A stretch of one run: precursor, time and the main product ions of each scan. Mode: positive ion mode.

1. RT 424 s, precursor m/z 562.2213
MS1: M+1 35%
126.0595 ... 17%
129.1057 ... 11%
133.0590 ... 28%
138.0625 ... 11%
185.0966 ... 11%
186.0807 ... 17%
204.0936 ... 100%
238.0492 ... 11%
301.1976 ... 32%
442.1672 ... 17%

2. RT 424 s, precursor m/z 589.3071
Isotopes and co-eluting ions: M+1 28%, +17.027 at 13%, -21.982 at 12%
72.0830 ... 4%
84.0841 ... 4%
129.1089 ... 4%
258.1559 ... 4%
276.1649 ... 6%
286.1465 ... 4%
314.1436 ... 12%
427.0064 ... 32%
443.1903 ... 6%
589.3076 ... 100%

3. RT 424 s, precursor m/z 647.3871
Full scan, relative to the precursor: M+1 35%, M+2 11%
129.1041 ... 25%
244.1768 ... 9%
314.1585 ... 4%
324.0697 ... 4%
329.2335 ... 12%
346.0460 ... 5%
427.0035 ... 4%
444.3005 ... 42%
589.3177 ... 10%
647.3907 ... 100%

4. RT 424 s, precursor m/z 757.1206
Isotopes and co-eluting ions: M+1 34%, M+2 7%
136.0667 ... 11%
232.0936 ... 9%
250.0999 ... 14%
348.0882 ... 20%
444.3094 ... 9%
508.0336 ... 11%
604.0378 ... 25%
622.0515 ... 13%
647.3728 ... 13%
757.1161 ... 100%

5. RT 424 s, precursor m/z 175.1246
42.0359 ... 4%
60.0564 ... 9%
70.0676 ... 100%
72.0817 ... 5%
74.0252 ... 4%
84.0866 ... 4%
85.0857 ... 4%
98.0691 ... 4%
101.0248 ... 5%
116.0753 ... 5%

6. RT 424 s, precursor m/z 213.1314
41.0368 ... 8%
43.0174 ... 8%
44.0457 ... 8%
66.9883 ... 16%
70.0664 ... 100%
81.9991 ... 16%
97.0350 ... 16%
110.0713 ... 16%
110.9755 ... 16%
115.0615 ... 16%

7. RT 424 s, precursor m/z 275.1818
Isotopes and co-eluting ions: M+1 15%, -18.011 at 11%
56.0511 ... 16%
67.0539 ... 11%
83.0613 ... 39%
84.0840 ... 100%
101.0785 ... 11%
129.1040 ... 48%
130.0895 ... 64%
147.1149 ... 22%
239.1604 ... 16%
257.1676 ... 22%

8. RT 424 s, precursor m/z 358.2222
70.0723 ... 23%
84.0853 ... 34%
87.0584 ... 23%
123.0558 ... 100%
129.1104 ... 23%
130.0991 ... 23%
143.0439 ... 23%
147.1200 ... 23%
243.1104 ... 45%
341.1015 ... 34%

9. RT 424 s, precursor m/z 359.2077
70.0676 ... 56%
84.0840 ... 25%
101.1110 ... 17%
106.0524 ... 17%
123.0574 ... 25%
129.1056 ... 25%
130.0927 ... 25%
147.1183 ... 25%
185.0964 ... 25%
244.1721 ... 100%

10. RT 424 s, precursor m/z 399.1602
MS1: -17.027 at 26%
70.0664 ... 13%
97.0336 ... 22%
100.0807 ... 13%
102.0572 ... 22%
122.0725 ... 9%
129.0577 ... 9%
136.0633 ... 40%
244.1897 ... 9%
250.1041 ... 100%
298.1077 ... 13%

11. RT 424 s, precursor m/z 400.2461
70.0641 ... 16%
112.0916 ... 12%
136.0682 ... 12%
244.1348 ... 16%
251.0963 ... 16%
254.1699 ... 31%
255.1567 ... 23%
341.1975 ... 16%
383.2286 ... 16%
400.2480 ... 100%

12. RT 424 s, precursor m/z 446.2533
70.0652 ... 50%
112.0544 ... 50%
136.0633 ... 50%
195.1135 ... 50%
211.1279 ... 50%
228.1515 ... 50%
244.1765 ... 75%
298.9867 ... 50%
331.0641 ... 50%
400.2423 ... 100%

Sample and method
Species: Homo sapiens
Mass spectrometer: ABI Sciex 6600 TripleTOF
Material: breast cancer cells
Strain: MCF-7
Genotype: YEATS4 knockdown
Sample: chromatography: Reversed phase; ACQUITY UPLC BEH Amide (100 x 2.1mm,1.7um); sample source: MCF-7 cell
Title: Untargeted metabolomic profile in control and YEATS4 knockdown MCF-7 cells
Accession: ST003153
